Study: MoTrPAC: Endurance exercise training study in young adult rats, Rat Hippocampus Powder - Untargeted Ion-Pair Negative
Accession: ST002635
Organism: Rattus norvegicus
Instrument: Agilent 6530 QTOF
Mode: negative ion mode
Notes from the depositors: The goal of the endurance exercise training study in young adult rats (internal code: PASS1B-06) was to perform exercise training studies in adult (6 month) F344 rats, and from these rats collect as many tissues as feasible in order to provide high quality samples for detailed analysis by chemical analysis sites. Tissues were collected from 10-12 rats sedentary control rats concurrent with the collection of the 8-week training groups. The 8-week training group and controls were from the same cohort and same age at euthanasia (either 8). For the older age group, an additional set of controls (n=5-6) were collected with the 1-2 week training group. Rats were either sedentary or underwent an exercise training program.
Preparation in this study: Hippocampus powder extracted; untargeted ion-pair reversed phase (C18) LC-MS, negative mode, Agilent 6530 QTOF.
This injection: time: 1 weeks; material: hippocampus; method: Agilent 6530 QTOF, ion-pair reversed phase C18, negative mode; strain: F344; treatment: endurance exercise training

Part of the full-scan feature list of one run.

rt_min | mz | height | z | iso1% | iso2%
13.79 | 146.966 | 1.1e4 | - | - | -
13.95 | 59.015 | 7.6e3 | - | - | -
13.95 | 362.255 | 5.2e3 | 1 | 28 | -
14.17 | 470.262 | 1.1e4 | - | - | -
14.22 | 326.185 | 1.1e4 | - | - | -
14.24 | 654.404 | 7.1e3 | 1 | 45 | -
14.25 | 982.967 | 1.6e4 | - | - | -
14.27 | 979.993 | 2.4e4 | - | - | -
14.27 | 470.250 | 1.6e4 | - | - | -
14.32 | 980.014 | 1.2e5 | 1 | 24 | -
14.32 | 982.989 | 1.1e5 | 1 | 22 | 4
14.34 | 723.240 | 1.3e4 | 1 | 31 | -
14.34 | 808.218 | 7.1e3 | 1 | 23 | -
14.34 | 520.080 | 5.3e3 | - | - | -
14.35 | 1186.149 | 2.5e4 | 1 | 36 | 12
14.35 | 429.154 | 1.7e4 | 1 | 21 | 7
14.35 | 435.103 | 1.6e4 | 1 | 21 | 10
14.35 | 926.399 | 1.3e4 | 1 | 48 | 26
14.35 | 1011.376 | 6.9e3 | 1 | 40 | -
14.35 | 514.132 | 5.4e3 | - | - | -
14.37 | 265.148 | 1.8e6 | 1 | 14 | 5
14.37 | 531.304 | 1.7e6 | 1 | 28 | 13
14.37 | 716.519 | 1.3e6 | 1 | 42 | 18
14.37 | 660.456 | 7.6e5 | 1 | 39 | 17
14.37 | 732.513 | 5.3e5 | 1 | 43 | 18
14.37 | 553.285 | 2.6e5 | 1 | 28 | 13
14.37 | 350.126 | 7.7e4 | 1 | 16 | 7
14.37 | 841.422 | 3.8e4 | 1 | 44 | 20
14.37 | 347.151 | 3.8e4 | 1 | 16 | 6
14.37 | 638.263 | 3.4e4 | 1 | 31 | -
14.37 | 676.450 | 3.4e4 | 1 | 41 | 17
14.37 | 730.533 | 2.9e4 | 1 | 46 | -
14.37 | 702.502 | 2.8e4 | 1 | 45 | 21
14.37 | 725.481 | 2.1e4 | 1 | 42 | -
14.37 | 1129.558 | 1.7e4 | 1 | 55 | 37
14.37 | 96.960 | 1.5e4 | - | - | -
14.37 | 772.580 | 1.1e4 | 1 | 45 | 22
14.37 | 688.486 | 9.8e3 | 1 | 43 | 34
14.37 | 673.420 | 9.3e3 | 1 | 44 | -
14.37 | 635.288 | 8.5e3 | 1 | 32 | -
14.37 | 511.157 | 7.1e3 | - | - | -
14.39 | 563.308 | 1.9e4 | - | - | -
14.39 | 692.460 | 9.5e3 | - | - | -
14.39 | 432.129 | 9.4e3 | - | - | -
14.39 | 585.290 | 6.6e3 | 1 | 42 | -
14.45 | 561.347 | 1.2e4 | 1 | 41 | -
14.45 | 572.301 | 5.6e3 | - | - | -
14.45 | 382.124 | 5.2e3 | - | - | -
14.47 | 470.253 | 9.2e3 | 1 | 33 | 15
14.49 | 326.188 | 7.5e3 | 1 | 17 | -
14.49 | 808.583 | 5.0e3 | - | - | -
14.50 | 979.999 | 2.3e4 | - | - | -
14.55 | 1156.669 | 2.9e4 | 1 | 58 | 26
14.55 | 1153.694 | 2.2e4 | - | - | -
14.55 | 1112.643 | 2.1e4 | 1 | 54 | 24
14.55 | 1109.668 | 1.6e4 | 1 | 56 | 24
14.55 | 1065.641 | 9.5e3 | 1 | 57 | 21
14.55 | 1024.589 | 7.6e3 | 1 | 57 | 27
14.55 | 1155.699 | 5.2e3 | - | - | -
14.55 | 572.312 | 5.1e3 | - | - | -
14.57 | 1068.616 | 1.2e4 | 1 | 62 | -
14.57 | 1021.615 | 5.7e3 | 1 | 49 | -
14.60 | 982.978 | 1.7e4 | 1 | 25 | -
14.60 | 572.303 | 5.1e3 | - | - | -
14.62 | 982.990 | 1.8e4 | 1 | 24 | -
14.62 | 481.299 | 5.3e3 | 1 | 40 | -
14.64 | 980.016 | 1.8e4 | - | - | -
14.64 | 361.187 | 7.4e3 | - | - | -
14.65 | 311.164 | 1.2e5 | 1 | 17 | 6
14.65 | 575.365 | 3.6e4 | 1 | 34 | 14
14.65 | 396.140 | 1.6e4 | 1 | 27 | 10
14.65 | 301.164 | 9.0e3 | - | - | -
14.65 | 481.117 | 7.2e3 | 1 | 18 | -
14.65 | 361.182 | 7.1e3 | - | - | -
14.65 | 809.588 | 5.2e3 | - | - | -
14.65 | 393.166 | 5.1e3 | 1 | 27 | -
14.67 | 311.168 | 1.3e5 | 1 | 19 | 5
14.67 | 575.373 | 4.4e4 | 1 | 29 | 11
14.67 | 396.146 | 2.0e4 | 1 | 22 | 8
14.67 | 421.225 | 1.8e4 | 1 | 24 | -
14.67 | 501.343 | 7.4e3 | 1 | 42 | 28
14.67 | 481.124 | 7.1e3 | 1 | 18 | -
14.67 | 566.098 | 6.2e3 | 1 | 26 | -
14.67 | 623.344 | 5.4e3 | 1 | 41 | -
14.67 | 393.171 | 5.3e3 | 1 | 26 | -
14.67 | 651.075 | 5.1e3 | - | - | -
14.69 | 199.169 | 1.9e4 | 1 | 12 | -
14.69 | 808.597 | 8.6e3 | 1 | 62 | 32
14.69 | 734.407 | 5.4e3 | 1 | 36 | -
14.70 | 481.253 | 6.6e3 | 1 | 22 | -
14.72 | 643.286 | 1.3e4 | 1 | 42 | -
14.74 | 619.287 | 2.3e5 | 1 | 30 | 7
14.74 | 704.265 | 3.0e4 | 1 | 38 | 9
14.74 | 701.290 | 1.3e4 | 1 | 38 | 12
14.74 | 789.243 | 8.8e3 | 1 | 37 | -
14.74 | 874.218 | 6.5e3 | 1 | 31 | -
14.75 | 1135.679 | 7.5e3 | 1 | 59 | -
14.77 | 1050.603 | 3.0e4 | 1 | 55 | 21
14.77 | 653.240 | 1.5e4 | 1 | 24 | -
14.77 | 1182.684 | 6.3e3 | - | - | -
14.77 | 675.225 | 5.7e3 | 1 | 28 | -
14.79 | 915.550 | 5.6e4 | 1 | 43 | 15
14.79 | 568.268 | 5.5e4 | 1 | 40 | 11
14.79 | 393.259 | 5.3e4 | 1 | 20 | 3
14.79 | 962.551 | 4.3e4 | 1 | 54 | -
14.79 | 874.500 | 3.3e4 | - | - | -
14.79 | 1003.601 | 3.2e4 | 1 | 49 | 19
14.79 | 555.272 | 3.1e4 | 1 | 34 | 7
14.79 | 1047.628 | 2.2e4 | 1 | 48 | 22
14.79 | 1007.623 | 1.6e4 | - | - | -
14.79 | 1094.633 | 1.5e4 | 1 | 65 | 32
14.79 | 1091.656 | 1.2e4 | 1 | 56 | 30
14.79 | 653.246 | 1.1e4 | 1 | 31 | -
14.79 | 1054.633 | 9.5e3 | 1 | 59 | 16
14.79 | 1138.659 | 8.3e3 | 1 | 77 | -
14.80 | 871.525 | 5.4e4 | 1 | 50 | 16
14.80 | 827.499 | 5.1e4 | 1 | 47 | 15
14.80 | 959.577 | 4.4e4 | 1 | 55 | 19
14.80 | 918.527 | 4.4e4 | - | - | -
14.80 | 783.473 | 3.8e4 | 1 | 43 | 13
14.80 | 1006.579 | 3.8e4 | 1 | 51 | 21
14.80 | 963.603 | 2.7e4 | - | - | -
14.80 | 916.551 | 2.5e4 | 1 | 34 | -
14.80 | 739.447 | 2.5e4 | 1 | 40 | 10
14.80 | 830.474 | 2.1e4 | - | - | -
14.80 | 1010.609 | 1.5e4 | 1 | 55 | 20
14.80 | 786.452 | 8.9e3 | - | - | -
14.80 | 544.279 | 8.3e3 | 1 | 33 | -
14.82 | 61.989 | 1.4e5 | - | - | -
14.82 | 875.555 | 4.7e4 | 1 | 49 | 16
14.82 | 919.579 | 3.6e4 | 1 | 47 | 15
14.82 | 922.558 | 2.5e4 | 1 | 53 | 16
14.82 | 966.584 | 2.2e4 | 1 | 50 | 16
14.82 | 531.272 | 1.6e4 | 1 | 30 | -
14.82 | 695.421 | 1.1e4 | 1 | 41 | 15
14.82 | 786.446 | 7.2e3 | - | - | -
14.84 | 325.184 | 1.0e5 | 1 | 28 | 6
14.84 | 831.530 | 5.1e4 | 1 | 47 | 15
14.84 | 878.532 | 2.4e4 | 1 | 42 | 19
14.84 | 834.506 | 2.0e4 | 1 | 41 | 19
14.84 | 410.162 | 1.7e4 | 1 | 21 | -
14.85 | 787.504 | 5.1e4 | 1 | 42 | 13
14.85 | 743.478 | 3.9e4 | 1 | 42 | 14
14.85 | 293.179 | 3.0e4 | 1 | 18 | -
14.85 | 699.453 | 2.5e4 | 1 | 42 | 10
14.85 | 589.389 | 2.3e4 | 1 | 40 | 11
14.85 | 59.015 | 2.1e4 | - | - | -
14.85 | 557.385 | 1.3e4 | 1 | 33 | 13
14.85 | 790.480 | 9.9e3 | 1 | 39 | -
14.85 | 653.299 | 9.8e3 | 1 | 43 | 12
14.85 | 378.157 | 5.5e3 | - | - | -
14.87 | 655.427 | 1.2e4 | 1 | 40 | -
14.87 | 124.984 | 9.6e3 | - | - | -
14.90 | 495.139 | 5.3e3 | - | - | -
14.92 | 972.372 | 8.9e3 | 1 | 53 | 17
14.93 | 524.279 | 7.5e4 | 1 | 30 | 7
14.93 | 609.256 | 1.5e4 | 1 | 38 | 6
14.93 | 606.281 | 8.6e3 | 1 | 35 | -
14.95 | 626.347 | 1.7e4 | 1 | 39 | 11
14.95 | 629.321 | 1.5e4 | 1 | 39 | 12
14.97 | 500.279 | 3.5e4 | 1 | 27 | 5
14.98 | 602.347 | 4.3e4 | 1 | 31 | 8
14.98 | 605.321 | 3.6e4 | 1 | 36 | 7
14.98 | 571.289 | 1.5e4 | - | - | -
14.98 | 585.256 | 7.7e3 | 1 | 26 | -
15.00 | 572.303 | 5.4e3 | - | - | -
15.02 | 718.417 | 1.6e4 | 1 | 51 | 19
15.02 | 522.285 | 7.3e3 | - | - | -
15.03 | 509.289 | 5.3e4 | 1 | 27 | 7
15.03 | 1181.725 | 6.1e3 | 1 | 81 | 28
15.05 | 339.200 | 3.5e4 | 1 | 23 | -
15.05 | 1184.701 | 1.2e4 | 1 | 60 | 31
15.05 | 1140.675 | 8.9e3 | 1 | 60 | 28
15.05 | 603.403 | 7.8e3 | 1 | 37 | -
15.05 | 594.266 | 7.4e3 | 1 | 36 | -
15.07 | 483.273 | 1.7e4 | 1 | 29 | 8
15.08 | 597.305 | 1.8e4 | 1 | 36 | 12
15.08 | 405.260 | 5.7e3 | - | - | -
15.13 | 554.303 | 5.6e4 | 1 | 29 | 7
15.13 | 522.243 | 1.2e4 | 1 | 32 | -
15.13 | 642.249 | 1.0e4 | - | - | -
15.13 | 727.220 | 7.7e3 | 1 | 30 | -
15.13 | 639.274 | 6.7e3 | 1 | 37 | -
15.13 | 325.159 | 5.6e3 | - | - | -
15.13 | 603.358 | 5.4e3 | - | - | -
15.13 | 340.177 | 5.2e3 | - | - | -
15.15 | 557.278 | 7.0e4 | 1 | 28 | 7
15.15 | 812.191 | 7.9e3 | - | - | -
15.15 | 897.161 | 5.6e3 | 1 | 27 | -
15.17 | 509.249 | 5.0e4 | 1 | 25 | 5
15.17 | 146.955 | 1.5e4 | - | - | -
15.17 | 594.221 | 8.7e3 | 1 | 34 | -
15.23 | 524.319 | 1.3e4 | 1 | 22 | -
15.23 | 255.233 | 8.9e3 | 1 | 18 | -
15.23 | 753.291 | 6.3e3 | 1 | 34 | -
15.23 | 546.303 | 5.4e3 | 1 | 29 | -
15.25 | 583.337 | 7.1e4 | 1 | 32 | 8
15.25 | 580.363 | 5.7e4 | 1 | 32 | 8
15.25 | 544.328 | 1.2e4 | 1 | 27 | -
15.25 | 668.315 | 9.7e3 | - | - | -
15.25 | 838.270 | 6.4e3 | 1 | 33 | -
15.25 | 665.341 | 6.1e3 | 1 | 38 | -
15.27 | 528.311 | 1.0e4 | 1 | 29 | -
15.27 | 1004.337 | 8.8e3 | 1 | 45 | 20
15.28 | 452.278 | 1.9e4 | 1 | 29 | 5
15.30 | 146.966 | 2.7e4 | - | - | -
15.30 | 722.535 | 1.7e4 | 1 | 52 | 13
15.30 | 1078.663 | 1.2e4 | 1 | 63 | 22
15.30 | 437.291 | 1.1e4 | 1 | 33 | -
15.30 | 1075.679 | 6.0e3 | 1 | 61 | -
15.32 | 557.322 | 2.5e5 | 1 | 26 | 6
15.32 | 554.347 | 2.5e5 | 1 | 31 | 7
15.32 | 1052.653 | 3.8e4 | 1 | 54 | 18
15.32 | 642.299 | 2.6e4 | 1 | 28 | 10
15.32 | 636.350 | 2.3e4 | 1 | 30 | 10
15.32 | 227.202 | 1.9e4 | 1 | 18 | -
15.32 | 639.325 | 1.9e4 | 1 | 35 | 11
15.32 | 1137.631 | 1.5e4 | 1 | 56 | 22
15.32 | 1049.679 | 1.4e4 | 1 | 55 | 21
15.32 | 480.310 | 6.7e3 | - | - | -
15.32 | 982.209 | 5.6e3 | 1 | 35 | 15
15.33 | 990.587 | 1.6e4 | 1 | 59 | 18
15.33 | 1034.613 | 1.3e4 | 1 | 47 | 16
15.33 | 987.611 | 1.2e4 | 1 | 54 | 24
15.33 | 812.254 | 1.2e4 | 1 | 30 | 11
15.33 | 727.276 | 1.0e4 | 1 | 33 | 9
15.33 | 1031.637 | 9.4e3 | 1 | 58 | 21
15.33 | 897.232 | 9.0e3 | 1 | 27 | -
15.35 | 946.560 | 1.7e4 | - | - | -
15.35 | 943.585 | 1.5e4 | 1 | 51 | 18
15.35 | 321.211 | 1.0e4 | 1 | 15 | -
15.35 | 550.335 | 7.4e3 | 1 | 31 | -
15.35 | 1030.354 | 7.3e3 | 1 | 55 | 19
15.35 | 281.249 | 6.2e3 | 1 | 21 | -
15.37 | 899.559 | 1.7e4 | 1 | 54 | 15
15.37 | 902.535 | 1.5e4 | 1 | 50 | -
15.37 | 994.617 | 7.7e3 | 1 | 60 | 16
15.37 | 991.636 | 6.8e3 | 1 | 61 | 22
15.38 | 855.532 | 1.7e4 | 1 | 44 | 17
15.38 | 811.506 | 1.3e4 | 1 | 45 | 14
15.38 | 947.611 | 1.2e4 | 1 | 49 | 14
15.38 | 950.591 | 1.0e4 | 1 | 52 | 18
15.38 | 858.508 | 9.4e3 | 1 | 54 | -
15.38 | 563.272 | 6.4e3 | 1 | 33 | -
15.38 | 814.482 | 5.1e3 | - | - | -
15.40 | 478.294 | 2.8e4 | 1 | 30 | -
15.40 | 859.562 | 1.8e4 | 1 | 46 | 16
15.40 | 903.586 | 1.5e4 | 1 | 53 | 18
15.40 | 906.565 | 1.0e4 | 1 | 54 | 17
15.40 | 767.480 | 8.3e3 | 1 | 48 | 16
15.42 | 421.292 | 5.0e4 | 1 | 20 | 4
15.42 | 815.537 | 1.7e4 | 1 | 45 | 15
15.42 | 665.341 | 1.0e4 | 1 | 33 | 12
15.42 | 662.366 | 9.9e3 | 1 | 33 | 16
15.42 | 862.539 | 9.6e3 | 1 | 51 | 13
15.42 | 1104.684 | 7.8e3 | 1 | 59 | 21
15.42 | 818.514 | 5.9e3 | 1 | 42 | 23
15.42 | 1163.647 | 5.6e3 | 1 | 51 | 19
15.43 | 583.337 | 1.2e5 | 1 | 31 | 8
15.43 | 580.362 | 1.0e5 | 1 | 32 | 8
15.43 | 668.315 | 1.5e4 | 1 | 34 | 9
15.43 | 771.511 | 1.4e4 | 1 | 41 | 13
15.43 | 59.015 | 9.1e3 | - | - | -
15.43 | 753.292 | 6.9e3 | 1 | 35 | -
15.45 | 838.270 | 9.4e3 | 1 | 31 | 10
15.45 | 727.485 | 8.9e3 | 1 | 36 | 11
15.45 | 923.246 | 5.4e3 | 1 | 39 | -
15.47 | 327.233 | 3.8e4 | 1 | 28 | 4
15.47 | 848.581 | 9.2e3 | 1 | 55 | 20
15.47 | 409.236 | 8.6e3 | 1 | 28 | -
15.48 | 412.211 | 1.1e4 | 1 | 28 | -
15.50 | 599.320 | 2.6e4 | 1 | 35 | 8
15.52 | 640.347 | 5.1e3 | 1 | 42 | -
15.55 | 447.308 | 2.7e4 | 1 | 30 | -
15.55 | 436.284 | 1.4e4 | - | - | -
15.57 | 303.234 | 4.6e5 | 1 | 24 | 3
15.57 | 607.473 | 5.8e4 | 1 | 44 | 11
15.57 | 473.283 | 5.4e4 | 1 | 34 | 7
15.57 | 824.582 | 1.2e4 | 1 | 61 | 18
15.57 | 711.458 | 1.1e4 | 1 | 44 | 13
15.57 | 467.240 | 1.0e4 | 1 | 32 | -
15.57 | 798.565 | 8.8e3 | 1 | 51 | 14
15.58 | 629.455 | 9.9e4 | 1 | 44 | 11
15.58 | 388.211 | 6.7e4 | 1 | 23 | 6
15.58 | 385.236 | 3.8e4 | 1 | 26 | 4
15.58 | 714.433 | 1.1e4 | 1 | 51 | -
15.58 | 470.214 | 1.1e4 | 1 | 25 | 8
15.58 | 737.488 | 8.0e3 | 1 | 47 | 17
15.58 | 955.677 | 7.9e3 | 1 | 89 | 40
15.58 | 473.189 | 6.8e3 | 1 | 31 | -
15.60 | 524.300 | 1.3e4 | 1 | 40 | 10
15.62 | 511.305 | 5.3e3 | - | - | -
15.63 | 788.520 | 5.5e3 | 1 | 65 | -
15.65 | 462.299 | 1.4e5 | 1 | 26 | 4
15.65 | 547.277 | 3.1e4 | 1 | 33 | 8
15.65 | 632.254 | 1.5e4 | 1 | 29 | 9
15.65 | 717.231 | 1.3e4 | 1 | 28 | -
15.65 | 601.418 | 1.1e4 | 1 | 36 | 9
15.65 | 802.209 | 9.0e3 | 1 | 35 | 9
15.65 | 925.604 | 6.0e3 | 1 | 64 | -
15.67 | 544.302 | 1.2e4 | 1 | 30 | -
15.67 | 887.187 | 6.8e3 | 1 | 28 | 11
15.67 | 972.165 | 6.0e3 | 1 | 34 | 14
15.72 | 567.342 | 6.7e3 | - | - | -
15.77 | 543.341 | 6.2e3 | - | - | -
15.87 | 569.357 | 5.2e3 | 1 | 35 | -
15.87 | 996.741 | 5.0e3 | - | - | -
15.90 | 1081.718 | 5.1e3 | - | - | -
15.97 | 480.310 | 4.1e4 | 1 | 25 | 6
15.97 | 565.287 | 1.1e4 | 1 | 25 | 6
15.97 | 650.264 | 6.3e3 | 1 | 27 | -
15.97 | 1106.669 | 6.0e3 | 1 | 53 | -
15.97 | 735.242 | 5.1e3 | 1 | 29 | -
15.98 | 1062.642 | 7.7e3 | 1 | 64 | 18
16.00 | 1018.618 | 8.0e3 | 1 | 56 | 21
16.02 | 585.353 | 1.3e5 | 1 | 29 | 7
16.02 | 755.308 | 1.4e4 | 1 | 29 | 7
16.02 | 1108.715 | 9.1e3 | 1 | 51 | 27
16.02 | 664.381 | 8.1e3 | 1 | 38 | 12
16.02 | 1015.643 | 5.8e3 | 1 | 50 | 18
16.03 | 582.378 | 9.2e4 | 1 | 32 | 7
16.03 | 670.330 | 2.1e4 | 1 | 30 | -
16.03 | 840.285 | 1.6e4 | 1 | 34 | 10
16.03 | 925.262 | 1.3e4 | 1 | 36 | 12
16.03 | 667.355 | 9.2e3 | 1 | 41 | 13
16.03 | 1010.240 | 8.2e3 | 1 | 36 | 13
16.03 | 1095.216 | 6.9e3 | 1 | 36 | 14
16.03 | 971.617 | 6.1e3 | 1 | 77 | 29
16.05 | 533.455 | 2.4e4 | 1 | 37 | 7
16.05 | 146.966 | 2.2e4 | - | - | -
16.05 | 778.596 | 2.2e4 | 1 | 58 | 14
16.05 | 340.211 | 2.0e4 | 1 | 21 | 5
16.05 | 419.240 | 8.5e3 | 1 | 19 | -
16.05 | 974.591 | 8.1e3 | 1 | 51 | -
16.05 | 927.590 | 7.2e3 | 1 | 58 | 22
16.05 | 615.458 | 5.3e3 | 1 | 37 | -
16.07 | 255.233 | 1.6e5 | 1 | 18 | 2
16.07 | 511.473 | 3.5e4 | 1 | 36 | 7
16.07 | 337.236 | 2.2e4 | 1 | 21 | 5
16.07 | 422.214 | 7.8e3 | 1 | 21 | -
16.07 | 930.565 | 7.6e3 | 1 | 49 | -
16.07 | 886.541 | 5.6e3 | 1 | 47 | -
16.08 | 883.565 | 7.2e3 | 1 | 66 | -
16.08 | 978.623 | 5.2e3 | 1 | 50 | 17
16.10 | 839.537 | 6.7e3 | 1 | 42 | 18
16.10 | 931.615 | 6.6e3 | 1 | 54 | 23
16.10 | 934.597 | 5.8e3 | 1 | 59 | 17
16.12 | 611.368 | 9.2e3 | 1 | 36 | 9
16.12 | 887.593 | 8.4e3 | 1 | 54 | -
16.12 | 890.571 | 5.8e3 | 1 | 44 | 25
16.12 | 608.393 | 5.2e3 | 1 | 48 | 21
16.15 | 843.567 | 7.8e3 | 1 | 53 | 20
16.17 | 449.323 | 1.0e4 | 1 | 26 | 9
16.17 | 799.542 | 6.8e3 | 1 | 47 | 17
16.17 | 559.472 | 6.3e3 | 1 | 34 | -
16.18 | 331.265 | 1.6e4 | 1 | 32 | -
16.20 | 281.249 | 1.1e5 | 1 | 21 | -
16.20 | 366.226 | 2.0e4 | 1 | 21 | 5
16.20 | 363.252 | 1.9e4 | 1 | 26 | 5
16.20 | 585.487 | 1.6e4 | 1 | 31 | 10
16.20 | 563.505 | 1.5e4 | 1 | 36 | 8
16.20 | 448.230 | 6.9e3 | 1 | 30 | -
16.20 | 445.255 | 5.9e3 | 1 | 20 | -
16.28 | 869.581 | 5.2e3 | 1 | 54 | 15
16.30 | 464.315 | 2.3e4 | 1 | 31 | 7
16.30 | 549.292 | 5.8e3 | 1 | 28 | -
16.40 | 741.809 | 5.5e3 | - | - | -
16.42 | 826.786 | 5.6e3 | - | - | -
16.42 | 911.764 | 5.6e3 | - | - | -
16.43 | 1081.719 | 6.0e3 | - | - | -
16.46 | 982.991 | 2.0e4 | - | - | -
16.46 | 470.261 | 6.3e3 | 1 | 34 | 16
16.51 | 996.741 | 5.8e3 | - | - | -
16.55 | 1062.018 | 1.3e4 | 2 | 87 | -
16.56 | 978.594 | 2.0e4 | 1 | 67 | 24
16.56 | 915.598 | 1.4e4 | 1 | 76 | 23
16.95 | 547.397 | 2.1e4 | 1 | 32 | 8
17.03 | 450.245 | 1.3e4 | 1 | 24 | -
17.03 | 447.271 | 1.2e4 | 1 | 28 | -
17.05 | 283.265 | 2.5e5 | 1 | 19 | 2
17.05 | 365.268 | 4.4e4 | 1 | 22 | 4
17.05 | 567.536 | 4.3e4 | 1 | 40 | 10
17.05 | 589.518 | 3.8e4 | 1 | 44 | 10
17.05 | 368.242 | 3.8e4 | 1 | 22 | 4
17.05 | 951.897 | 2.4e4 | 1 | 76 | 34
17.05 | 671.522 | 9.7e3 | 1 | 36 | 10
17.05 | 532.248 | 5.1e3 | 1 | 30 | -
17.05 | 674.496 | 5.0e3 | 1 | 52 | -
17.06 | 453.220 | 5.1e3 | - | - | -
17.11 | 916.473 | 1.9e4 | 2 | 92 | -
17.15 | 309.281 | 7.5e3 | 1 | 24 | -
17.20 | 1063.027 | 4.6e4 | 2 | 116 | -
17.20 | 1074.018 | 1.9e4 | 2 | 110 | -
17.20 | 1084.033 | 1.5e4 | 2 | 117 | -
17.20 | 1116.511 | 8.4e3 | 2 | 104 | -
17.21 | 1095.023 | 7.0e3 | 2 | 108 | -
17.23 | 446.331 | 5.0e3 | - | - | -
17.28 | 793.581 | 7.5e3 | - | - | -
17.30 | 472.347 | 5.7e3 | 1 | 28 | -
17.38 | 793.536 | 8.5e3 | 1 | 53 | -
